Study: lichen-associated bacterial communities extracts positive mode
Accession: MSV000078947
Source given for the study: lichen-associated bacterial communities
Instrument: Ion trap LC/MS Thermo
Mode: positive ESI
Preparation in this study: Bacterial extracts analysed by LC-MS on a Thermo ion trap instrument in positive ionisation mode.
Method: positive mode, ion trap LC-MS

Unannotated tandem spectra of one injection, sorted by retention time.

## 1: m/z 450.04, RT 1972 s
above 15% of base peak: 311.13 321.30 357.01 367.30 373.77 377.36 387.66 406.16 413.87 417.15 422.25 430.88 432.95 445.33 450.33
below 15%: 168.91 237.28 253.26 264.98 304.16 313.34 328.50 333.03 334.14 335.97 339.20 347.28 361.35 381.20 386.26 403.15 407.94

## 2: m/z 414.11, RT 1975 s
above 15% of base peak: 321.17 339.15
below 15%: 215.21 229.01 238.01 243.03 251.87 278.07 292.12 297.54 306.22 332.02 396.14

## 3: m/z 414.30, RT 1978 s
above 15% of base peak: 321.19 339.15
below 15%: 147.07 163.15 187.04 203.03 213.23 228.97 243.14 251.27 252.05 292.16 295.52 304.13 311.10 397.34

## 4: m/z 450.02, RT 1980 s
above 15% of base peak: 309.64 330.49 336.03 339.20 348.92 357.13 403.52 408.66 418.21 430.64 432.18 449.81
below 15%: 132.51 230.15 255.00 271.01 304.35 334.34 344.13 362.09 374.99 392.21 405.29 421.18 431.47 434.28

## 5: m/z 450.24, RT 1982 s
above 15% of base peak: 357.01 414.15 432.03
below 15%: 169.09 195.07 213.16 311.56 321.38 339.06 341.94 377.66 390.05 406.26 412.26 424.96 437.89 450.41

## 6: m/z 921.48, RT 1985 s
above 15% of base peak: 437.19 446.72 472.31 480.21 509.23 512.35 528.82 532.59 564.06 610.25 661.39 663.12 677.16 678.29 680.08 689.42 692.84 793.11 794.40 807.25 812.18 824.82 846.49 859.36 880.05 881.22 883.47 884.30 890.43 900.60 901.23 902.03 903.26 904.27 912.24 921.47

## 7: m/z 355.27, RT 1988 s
above 15% of base peak: 145.00 158.99 185.15 199.05 209.14 212.97 227.05 241.10 245.03 255.23 319.21 337.13
below 15%: 101.07 104.98 131.06 134.88 147.09 161.09 173.08 180.61 183.04 187.05 195.39 214.83 225.05 238.99 249.13 258.98 261.36 266.98 273.18 287.16 293.11 295.06 299.06 308.96

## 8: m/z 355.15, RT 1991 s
above 15% of base peak: 135.02 159.07 163.07 199.09 209.19 213.14 215.06 223.27 225.11 227.03 241.06 245.00 247.16 255.17 261.02 295.18 319.17 337.22
below 15%: 105.24 132.98 147.01 180.94 184.88 195.02 200.98 205.17 220.95 229.16 237.05 243.03 263.02 273.05 281.10 284.94 299.13 308.98

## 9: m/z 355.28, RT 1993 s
above 15% of base peak: 145.06 199.05 209.01 213.10 215.16 227.06 241.14 244.96 259.12 309.16 319.23 337.08
below 15%: 131.17 146.83 157.10 159.07 170.94 183.02 187.03 189.28 210.99 221.17 223.14 224.96 228.81 236.94 239.23 246.96 249.15 253.99 255.26 261.06 263.09 271.05 295.14 338.38

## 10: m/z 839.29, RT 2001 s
above 15% of base peak: 395.09 431.24 471.38
below 15%: 377.32 413.28 445.01 447.46 448.42 449.12 452.65 467.37 610.75 746.24 821.17

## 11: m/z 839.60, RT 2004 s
above 15% of base peak: 431.16 470.37 803.48
below 15%: 435.93 448.07 456.18 458.22 464.74 471.22 489.92 768.85 821.51 839.64

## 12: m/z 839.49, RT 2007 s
above 15% of base peak: 394.91 427.32 431.41 438.91 453.39 470.95 489.33 510.61 569.15 630.90 733.05 741.44 767.76 770.77 801.71 803.31 820.22 821.26 837.88 839.39
below 15%: 360.82 393.04 445.27 505.31 637.28 642.40 761.32 763.37 771.54 773.11 788.83 808.21 813.79 817.05 832.10 836.87

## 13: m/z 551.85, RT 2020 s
above 15% of base peak: 194.29 237.83 274.50 279.12 283.97 287.58 314.13 349.27 399.69 428.34 462.72 483.09 492.74 501.45 508.13 515.10 516.45 533.09 533.81 550.10
below 15%: 285.31 285.99 300.13 309.93 314.98 393.47 421.84 425.29 436.09 436.92 476.04 481.12 486.70 507.47 519.88 524.26

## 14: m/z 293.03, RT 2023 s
above 15% of base peak: 123.01 125.01 168.88 249.05 250.92 274.97
below 15%: 135.01 153.03 172.54 178.74 189.04 191.01 200.95 219.01 229.03 230.98 232.93 247.02 256.89 293.41

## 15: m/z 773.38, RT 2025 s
above 15% of base peak: 535.29 552.26 561.28 580.20 616.18 637.33 640.83 658.99 690.47 695.31 729.68 746.28 753.71 758.68 769.17 773.20
below 15%: 304.88 322.88 378.74 382.50 431.06 453.00 558.04 572.34 574.24 586.51 639.17 647.76 684.22 703.29 704.15 705.00 715.36 725.45 726.40 728.22

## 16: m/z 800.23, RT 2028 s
above 15% of base peak: 298.14 301.43 446.27 520.23 524.27 588.03 598.51 626.77 628.95 642.84 684.05 692.07 701.26 710.12 712.23 713.43 725.13 729.17 731.89 738.36 739.48 748.65 753.37 762.10 763.34 769.39 781.27 782.83 794.12
below 15%: 432.28 484.28 540.38 615.20 656.93 740.81 775.61

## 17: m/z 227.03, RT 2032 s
above 15% of base peak: 86.02 129.06 158.84 199.07 208.45 209.09 210.02 211.14 213.04
below 15%: 90.87 99.92 113.97 117.11 123.14 124.83 134.88 145.21 157.06 163.24 171.08 176.97 178.16 181.00 182.14 203.78 205.98 212.13 214.80 218.49 220.66 227.36

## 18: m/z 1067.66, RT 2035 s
above 15% of base peak: 657.54 926.46 1023.76
below 15%: 537.69 582.32 613.44 656.78 683.38 737.44 891.56 939.63 1021.65 1067.65

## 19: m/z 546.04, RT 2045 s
above 15% of base peak: 259.83 373.91 378.25 414.84 427.22 441.22 446.05 470.05 481.02 484.02 498.63 501.17 509.50 510.14 522.24 527.33 528.28 546.20
below 15%: 186.34 253.02 347.54 348.77 353.12 375.03 387.12 410.43 422.17 430.23 455.19 460.32 471.23 471.87 473.71 489.14 501.99 526.33

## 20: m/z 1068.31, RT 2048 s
above 15% of base peak: 324.97 639.25 657.29 658.27 822.59 1068.55
below 15%: 684.89 744.44 878.17 888.33 1036.56 1049.49

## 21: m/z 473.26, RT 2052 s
above 15% of base peak: 238.77 428.30 449.02 449.75 454.82 467.62 473.24
below 15%: 174.89 196.83 200.16 214.97 218.61 221.00 259.75 284.02 303.55 307.29 324.06 332.19 341.96 424.69 433.23 437.33 444.14 445.14 446.25 448.39 454.04 462.48

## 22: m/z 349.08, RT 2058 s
above 15% of base peak: 120.86 210.29 234.51 263.76 265.03 278.71 284.30 290.21 301.78 304.67 329.96 331.24 349.29
below 15%: 125.07 139.17 154.77 160.02 174.86 176.91 183.17 211.64 220.30 222.95 237.31 252.98 303.84 307.06 313.28 316.91 319.17 320.82 323.69 324.85 332.16 334.06 335.10

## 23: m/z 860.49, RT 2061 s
above 15% of base peak: 393.93 500.20 544.30 575.17 644.93 675.06 677.17 690.73 721.49 727.16 746.42 759.10 774.33 791.71 814.32 816.60 824.81 832.61 836.50 840.29 841.75 843.23 860.71
below 15%: 369.04 539.01 550.42 609.92 614.79 673.19 725.87 762.25 772.83 788.14 809.01 815.73 817.88

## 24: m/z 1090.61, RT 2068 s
above 15% of base peak: 679.40 680.41 1090.53
below 15%: 662.37 806.56 879.00 950.71 975.89 977.79 1026.43 1033.74 1046.49 1072.27

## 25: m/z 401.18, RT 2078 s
above 15% of base peak: 293.02 293.85 315.19 333.36
below 15%: 130.97 171.47 309.98 316.13 328.69 332.19

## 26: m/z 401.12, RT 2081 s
above 15% of base peak: 130.87 293.01 315.16
below 15%: 148.93 294.09 330.63 333.02

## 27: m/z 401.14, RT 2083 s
above 15% of base peak: 293.03 294.07 315.15 333.33 334.16
below 15%: 130.81 148.49 228.80 263.37 267.95 287.36 325.93

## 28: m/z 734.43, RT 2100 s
above 15% of base peak: 716.41 734.38
below 15%: 294.46 391.54 401.13 402.90 406.33 407.01 413.15 414.99 416.13 452.47 478.27 480.10 486.01 492.33 512.56 536.30 551.16 575.34 591.41 593.02 603.36 619.54 620.54 675.41 677.39 688.38 689.53 690.45 692.24 697.03 706.43 714.91 719.70 731.53

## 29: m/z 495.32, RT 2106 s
above 15% of base peak: 185.04 253.03 311.14 409.27 495.34
below 15%: 253.97 271.15 283.21 301.44 310.40 318.96 369.04 386.36 388.08 403.31 451.43 462.88 479.07

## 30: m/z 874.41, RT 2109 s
above 15% of base peak: 276.87 346.79 448.96 480.90 495.32 564.89 575.03 589.49 604.95 649.60 720.44 726.74 734.28 744.17 762.63 788.46 799.98 804.37 806.25 809.58 811.03 816.89 818.14 823.17 830.31 832.47 838.47 843.56 844.74 855.66 857.32 872.04 874.57
below 15%: 701.56 783.54 814.84

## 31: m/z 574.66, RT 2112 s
above 15% of base peak: 210.15 237.12 253.26 264.92 295.06 298.20 302.10 310.93 321.14 365.28 367.31 382.81 411.21 428.18 441.07 447.10 449.77 470.34 489.88 501.48 506.71 510.83 517.79 519.21 524.57 530.08 531.05 539.09 540.45 543.40 544.19 545.08 555.41 556.33 557.33 558.13

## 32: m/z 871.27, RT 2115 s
above 15% of base peak: 532.02 573.25 589.73 604.71 613.56 623.31 666.47 684.27 734.62 753.11 782.66 802.23 802.99 807.41 811.30 824.84 829.45 834.14 838.61 847.20 852.65 857.79 858.83 871.43
below 15%: 328.39 528.26 530.67 544.35 554.22 564.29 739.35 758.19 780.20 785.63 812.84 842.92

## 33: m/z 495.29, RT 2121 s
above 15% of base peak: 184.79 203.06 270.23 271.07 368.99 379.06 387.03 495.40
below 15%: 168.86 186.81 201.93 253.06 269.06 292.88 300.93 301.86 370.07 380.06 388.10 409.19 451.55 477.18 486.15

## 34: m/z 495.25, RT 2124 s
above 15% of base peak: 168.92 270.54 271.21 301.03 368.46 369.09 378.92 386.89 495.20
below 15%: 146.34 166.62 184.99 186.90 202.85 252.96 272.08 310.84 370.10 379.79 387.76 477.34

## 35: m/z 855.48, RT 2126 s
above 15% of base peak: 546.93 600.35 718.03 733.88 762.40 777.42 801.79 809.40 837.41 855.60
below 15%: 295.09 349.06 475.84 518.39 522.70 523.43 601.11 659.17 699.49 734.86 753.91 785.83 787.26 807.64 808.71 810.10 811.31 814.03 817.37 820.07 823.17 827.23 829.18 833.24 838.58 853.82

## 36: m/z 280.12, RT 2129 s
above 15% of base peak: 161.05 178.82
below 15%: 94.97 104.80 106.94 118.94 177.34 178.10 251.94 262.12 278.55

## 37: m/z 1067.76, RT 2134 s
above 15% of base peak: 657.38 683.22 1067.51
below 15%: 639.28 1023.61

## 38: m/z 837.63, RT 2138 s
above 15% of base peak: 837.76
below 15%: 315.24 521.69 594.30 768.43 769.39 780.51 794.74 809.36 819.62

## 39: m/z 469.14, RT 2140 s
above 15% of base peak: 252.99 314.90 360.99 361.84
below 15%: 214.41 262.95 377.79 383.01 420.02 445.30 458.08 469.47

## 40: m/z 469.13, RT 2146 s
above 15% of base peak: 315.08 383.15
below 15%: 253.11 361.13 438.80 453.17
